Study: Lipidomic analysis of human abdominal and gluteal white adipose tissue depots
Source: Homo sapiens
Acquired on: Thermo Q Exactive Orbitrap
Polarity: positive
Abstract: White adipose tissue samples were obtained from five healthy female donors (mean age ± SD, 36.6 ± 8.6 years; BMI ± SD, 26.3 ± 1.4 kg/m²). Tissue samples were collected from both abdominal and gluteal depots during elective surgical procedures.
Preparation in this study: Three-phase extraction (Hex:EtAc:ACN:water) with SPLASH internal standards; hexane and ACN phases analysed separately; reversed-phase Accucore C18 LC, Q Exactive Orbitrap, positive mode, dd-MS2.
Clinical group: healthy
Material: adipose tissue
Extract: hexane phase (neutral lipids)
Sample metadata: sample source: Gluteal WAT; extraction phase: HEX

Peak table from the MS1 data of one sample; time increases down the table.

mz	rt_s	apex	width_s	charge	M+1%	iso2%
605.5126	839	9.5e4	11	-	-	-
281.1738	841	7.7e4	201	-	-	-
452.2344	841	7.4e4	11	-	-	-
771.6117	844	1.3e6	19	1	51	15
711.5541	844	1.0e6	21	1	52	12
737.5705	844	3.2e5	29	1	53	-
787.5854	844	2.8e5	24	1	51	-
852.7289	844	1.3e5	24	-	-	-
857.6835	844	9.1e4	19	-	-	-
826.7121	844	8.8e4	11	-	-	-
426.8422	844	8.2e4	72	-	-	-
417.3460	844	8.2e4	13	-	-	-
349.0603	844	8.0e4	13	-	-	-
628.5520	847	1.1e6	13	-	-	-
633.5068	847	6.2e5	11	-	-	-
727.5284	847	3.0e5	24	-	-	-
745.5963	847	2.5e5	24	1	48	-
734.6283	847	2.3e5	32	1	46	-
875.7902	847	2.1e5	714	-	-	-
831.6671	847	1.1e5	13	-	-	-
411.1195	847	1.1e5	324	-	-	-
493.3893	847	1.0e5	13	-	-	-
561.1105	847	8.4e4	62	-	-	-
307.8570	847	6.9e4	37	-	-	-
740.6406	849	3.8e5	24	1	51	-
351.0997	849	3.0e5	121	-	-	-
860.2709	849	2.7e5	11	-	-	-
861.2727	849	2.4e5	11	-	-	-
876.7328	849	1.4e5	80	-	-	-
818.6882	849	1.1e5	13	-	-	-
256.2638	849	1.0e5	319	-	-	-
259.1908	849	9.0e4	227	-	-	-
301.2933	849	7.6e4	51	-	-	-
259.9159	849	6.6e4	46	-	-	-
429.2406	852	1.1e6	62	1	26	-
685.4368	852	9.1e5	21	1	46	11
701.4094	852	8.0e5	13	1	48	-
732.6138	852	5.7e5	29	1	52	-
701.5119	852	5.6e5	13	1	45	-
681.4209	852	2.9e5	21	1	63	39
966.2261	852	2.7e5	11	-	-	-
902.7467	852	1.8e5	48	1	61	-
753.5439	852	1.2e5	24	-	-	-
659.9841	852	1.1e5	300	-	-	-
439.8165	852	8.6e4	35	-	-	-
504.8606	852	8.6e4	236	-	-	-
513.4198	852	8.3e4	80	-	-	-
409.2718	852	8.1e4	16	-	-	-
530.4063	852	7.9e4	260	-	-	-
522.8535	852	7.7e4	38	-	-	-
594.5817	855	2.1e5	11	-	-	-
317.1152	855	1.4e5	80	-	-	-
324.2172	855	1.4e5	308	-	-	-
760.6425	855	8.8e4	16	-	-	-
719.8549	855	8.7e4	136	-	-	-
620.5984	857	7.0e5	13	1	41	-
642.5822	857	4.3e5	11	-	-	-
1130.2962	857	1.7e5	35	1	103	94
385.8735	857	9.2e4	59	-	-	-
396.9072	857	8.6e4	78	-	-	-
301.9006	860	9.2e4	308	-	-	-
285.3350	860	6.7e4	22	-	-	-
427.8470	863	9.9e4	308	-	-	-
880.7586	863	8.7e4	54	-	-	-
281.1737	863	8.6e4	64	-	-	-
454.8663	863	7.8e4	38	-	-	-
782.5838	866	6.5e5	14	1	44	-
765.5566	866	3.9e5	11	-	-	-
787.5390	866	3.2e5	11	-	-	-
576.5365	868	8.7e4	13	-	-	-
424.2031	868	7.7e4	43	-	-	-
307.8571	871	6.2e4	27	-	-	-
694.5992	874	2.5e5	43	-	-	-
700.5571	874	8.7e4	24	-	-	-
425.3662	874	6.3e4	24	-	-	-
559.5184	876	1.0e5	123	-	-	-
666.6041	879	3.3e5	13	-	-	-
671.5599	879	2.6e5	13	-	-	-
668.5833	879	2.3e5	48	1	54	-
720.6144	879	1.6e5	32	1	53	-
837.6589	879	1.4e5	75	1	55	-
725.5706	879	1.0e5	16	-	-	-
312.2534	879	6.2e4	11	-	-	-
301.1412	882	9.2e5	194	1	19	-
1071.3306	882	6.9e5	11	1	95	53
1070.3300	882	6.3e5	11	-	-	-
393.2989	882	5.0e5	150	1	29	-
699.5545	882	1.6e5	30	-	-	-
673.5379	882	1.5e5	43	-	-	-
695.6018	882	1.2e5	35	-	-	-
453.1666	882	8.0e4	24	-	-	-
563.8221	882	6.7e4	30	-	-	-
928.7613	884	1.3e5	43	1	62	-
825.6591	884	1.0e5	11	-	-	-
821.7431	884	8.2e4	51	-	-	-
455.3139	884	7.9e4	56	-	-	-
337.2352	884	6.7e4	19	-	-	-
492.8852	884	6.1e4	27	-	-	-
335.1256	887	7.2e5	145	-	-	-
815.6729	887	2.4e5	29	1	55	-
